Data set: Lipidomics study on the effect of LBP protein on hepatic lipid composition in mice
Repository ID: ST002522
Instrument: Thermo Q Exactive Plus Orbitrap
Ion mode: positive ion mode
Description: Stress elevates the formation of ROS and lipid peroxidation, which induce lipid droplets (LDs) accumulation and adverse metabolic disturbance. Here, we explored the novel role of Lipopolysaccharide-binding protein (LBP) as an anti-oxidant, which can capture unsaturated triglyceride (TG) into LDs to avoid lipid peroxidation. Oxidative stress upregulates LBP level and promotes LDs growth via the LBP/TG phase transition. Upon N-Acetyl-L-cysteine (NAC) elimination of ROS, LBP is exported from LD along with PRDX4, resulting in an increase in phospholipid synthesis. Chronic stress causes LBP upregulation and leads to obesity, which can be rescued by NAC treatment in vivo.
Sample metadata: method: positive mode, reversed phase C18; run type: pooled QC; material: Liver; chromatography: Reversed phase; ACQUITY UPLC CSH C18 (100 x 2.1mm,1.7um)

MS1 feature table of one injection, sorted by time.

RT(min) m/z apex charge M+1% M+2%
13.04 645.4869 1.6e6 - - -
13.04 301.2231 1.5e6 - - -
13.04 577.4227 1.3e6 - - -
13.04 1245.0261 1.3e6 2 135 -
13.04 812.6083 1.3e6 - - -
13.06 1630.3903 1.5e7 1 98 53
13.06 894.6926 7.4e6 1 61 27
13.06 853.6548 4.4e6 1 62 -
13.06 765.5231 2.6e6 1 71 -
13.06 690.6017 2.0e6 - - -
13.06 816.8178 2.0e6 - - -
13.06 535.3773 1.4e6 - - -
13.06 1653.3738 1.4e6 - - -
13.06 467.3147 1.2e6 - - -
13.06 759.6306 8.7e5 - - -
13.08 605.5485 6.0e6 1 46 -
13.08 341.3042 4.5e6 1 22 -
13.08 631.5641 3.3e6 1 31 -
13.08 1460.2302 2.6e6 1 76 -
13.08 367.3196 2.3e6 1 25 -
13.08 623.5617 2.1e6 - - -
13.08 1018.7388 1.8e6 1 70 -
13.08 771.6043 1.6e6 - - -
13.08 649.5747 1.4e6 - - -
13.08 509.3616 9.1e5 - - -
13.10 339.2885 6.2e6 1 24 -
13.10 671.5588 5.6e6 1 38 -
13.10 661.5158 4.0e6 1 53 -
13.10 902.7428 2.3e6 1 73 -
13.10 1268.0922 2.3e6 - - -
13.10 687.5326 1.8e6 - - -
13.10 1294.1081 1.2e6 1 83 -
13.10 1046.7728 8.8e5 1 76 -
13.12 828.6901 1.3e7 1 56 18
13.12 782.5667 1.0e7 1 46 -
13.12 759.5723 6.8e6 - - -
13.12 834.5991 6.0e6 1 59 -
13.12 810.6809 4.1e6 1 47 -
13.12 784.5824 3.9e6 - - -
13.12 734.5705 1.6e6 - - -
13.12 699.5523 1.6e6 - - -
13.12 740.5217 1.3e6 - - -
13.12 1270.1014 1.2e6 - - -
13.12 780.5488 1.2e6 - - -
13.12 832.6995 1.1e6 - - -
13.12 809.5841 9.9e5 - - -
13.12 668.5827 8.8e5 - - -
13.12 684.5557 8.4e5 - - -
13.14 722.6281 3.7e6 1 60 16
13.14 850.6715 2.1e6 - - -
13.14 905.6667 1.1e6 - - -
13.14 1034.7581 1.0e6 1 74 -
13.16 720.6131 6.6e6 1 44 -
13.16 748.6444 2.7e6 1 50 13
13.16 725.5696 1.0e6 - - -
13.16 907.6973 9.4e5 - - -
13.18 928.7584 4.0e6 1 64 -
13.18 956.7890 2.1e6 1 57 46
13.18 610.6133 9.0e5 - - -
13.20 933.7130 1.5e6 - - -
13.20 580.6023 1.3e6 - - -
13.20 882.7160 1.0e6 1 65 -
13.20 834.7142 9.6e5 - - -
13.20 697.5732 9.6e5 - - -
13.20 638.6078 9.5e5 - - -
13.20 914.7774 8.6e5 1 57 -
13.22 836.7302 1.5e6 1 59 -
13.22 952.7584 1.3e6 1 76 45
13.22 910.6899 9.6e5 - - -
13.22 932.7871 9.5e5 - - -
13.24 870.6931 7.6e6 1 59 14
13.24 692.6183 7.4e6 1 48 9
13.24 930.7716 2.0e6 - - -
13.24 862.7471 1.4e6 1 79 -
13.24 926.7431 1.3e6 - - -
13.24 980.7873 1.1e6 - - -
13.24 900.7291 1.1e6 - - -
13.24 978.7732 9.1e5 1 69 -
13.26 693.6898 1.1e7 1 55 -
13.26 612.6080 9.9e6 1 50 14
13.26 721.7173 9.3e6 1 55 -
13.26 692.6658 9.1e6 - - -
13.26 686.5848 6.2e6 1 47 19
13.26 264.2680 5.3e6 1 20 -
13.26 706.6816 4.9e6 1 47 -
13.26 773.6533 3.4e6 1 42 -
13.26 1341.3060 1.7e6 1 101 -
13.26 1018.7405 1.7e6 1 53 -
13.26 600.6069 1.6e6 - - -
13.26 732.6132 1.5e6 - - -
13.26 1008.7633 1.1e6 - - -
13.26 890.7778 9.7e5 - - -
13.26 1046.7722 8.8e5 - - -
13.28 654.6380 4.2e6 1 43 -
13.28 282.2784 1.9e6 - - -
13.28 301.2218 9.3e5 - - -
13.30 301.2300 1.9e6 - - -
13.30 758.6286 1.4e6 - - -
13.32 1292.2144 1.4e7 1 87 38
13.32 802.6304 1.5e6 - - -
